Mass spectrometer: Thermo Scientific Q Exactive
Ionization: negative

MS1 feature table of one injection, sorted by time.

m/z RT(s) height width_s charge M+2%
94.951 1001 1.3e5 14 - -
78.936 1001 7.9e4 13 - -
95.011 1001 5.1e4 2 - -
194.819 1001 3.7e4 19 - -
116.035 1002 6.3e4 14 - -
97.000 1003 2.2e5 9 - -
86.000 1003 2.1e5 109 - -
174.955 1003 3.9e4 29 - -
157.976 1003 3.9e4 7 - -
155.065 1004 6.6e4 5 - -
192.957 1005 9.5e4 4 - -
313.931 1005 8.0e4 4 - -
278.001 1005 7.2e4 5 - -
154.940 1006 5.5e4 16 - -
146.966 1006 3.3e5 5 - -
96.985 1007 7.1e4 43 - -
130.135 1007 4.4e4 5 - -
95.980 1007 3.9e5 202 - -
173.104 1007 4.3e4 19 - -
107.036 1008 4.5e4 9 - -
192.958 1009 3.0e5 4 - -
156.928 1009 2.9e5 4 - -
157.052 1009 1.5e5 6 - -
157.055 1009 1.2e5 6 - -
95.011 1010 8.9e4 2 - -
168.981 1010 4.3e4 48 - -
162.940 1011 2.6e5 13 - -
167.983 1011 5.5e4 61 - -
148.973 1011 3.9e4 49 - -
97.000 1012 2.0e5 10 - -
232.902 1012 1.7e5 14 - -
93.046 1012 5.8e4 25 - -
161.944 1012 5.8e4 11 - -
116.960 1012 2.6e5 11 - -
180.038 1012 4.4e4 188 - -
330.956 1012 3.9e4 11 - -
332.878 1012 3.6e4 8 - -
96.977 1013 2.7e5 187 - -
117.955 1013 4.1e4 9 - -
160.949 1013 3.4e5 11 - -
292.924 1013 1.9e5 9 - -
130.061 1013 1.4e5 204 - -
330.880 1013 1.2e5 12 - -
290.935 1013 1.1e5 8 - -
155.066 1013 8.0e4 11 - -
365.052 1013 6.5e4 31 - -
292.828 1013 5.1e4 8 - -
150.947 1013 4.3e4 11 - -
390.901 1013 3.8e4 7 - -
294.903 1014 3.2e5 13 1 24
212.957 1014 2.7e5 8 - -
270.003 1014 2.3e5 38 - -
256.947 1014 2.1e5 8 - -
230.913 1014 1.5e5 8 - -
196.926 1014 1.3e5 9 - -
238.859 1014 1.2e5 8 - -
296.882 1014 1.2e5 8 - -
271.999 1014 9.7e4 29 - -
334.838 1014 9.4e4 7 - -
132.946 1014 6.0e4 11 - -
336.818 1014 5.4e4 5 - -
134.926 1014 5.0e4 12 - -
144.973 1014 4.7e4 8 - -
72.969 1014 4.6e4 9 - -
298.862 1014 4.0e4 7 - -
274.903 1014 3.8e4 7 - -
270.849 1014 3.8e4 6 - -
428.857 1014 3.7e4 8 - -
252.893 1015 2.8e5 7 - -
196.945 1015 1.2e5 10 - -
216.994 1015 7.3e4 12 - -
270.935 1015 7.0e4 12 - -
139.976 1015 6.3e4 12 - -
116.035 1015 6.1e4 13 - -
214.956 1015 4.4e4 7 - -
258.945 1015 4.1e4 6 - -
276.854 1016 1.3e5 6 - -
95.986 1016 7.6e4 11 - -
106.041 1016 3.8e5 23 - -
157.986 1016 4.1e4 8 - -
318.864 1017 2.5e5 6 - -
216.929 1017 1.7e5 8 - -
280.908 1017 1.5e5 6 - -
222.885 1017 1.2e5 5 - -
256.966 1017 1.0e5 10 - -
342.826 1017 9.9e4 4 - -
121.031 1017 9.8e4 69 - -
254.961 1017 7.0e4 9 - -
198.963 1017 7.0e4 5 - -
378.886 1017 6.7e4 6 - -
117.056 1017 6.4e4 310 - -
272.895 1017 6.2e4 5 - -
320.844 1017 6.0e4 6 - -
282.888 1017 5.8e4 5 - -
254.875 1017 5.3e4 5 - -
320.862 1017 5.1e4 5 - -
256.864 1017 4.8e4 3 - -
228.119 1017 3.9e4 9 - -
260.880 1017 3.1e5 5 - -
314.906 1017 2.3e5 8 - -
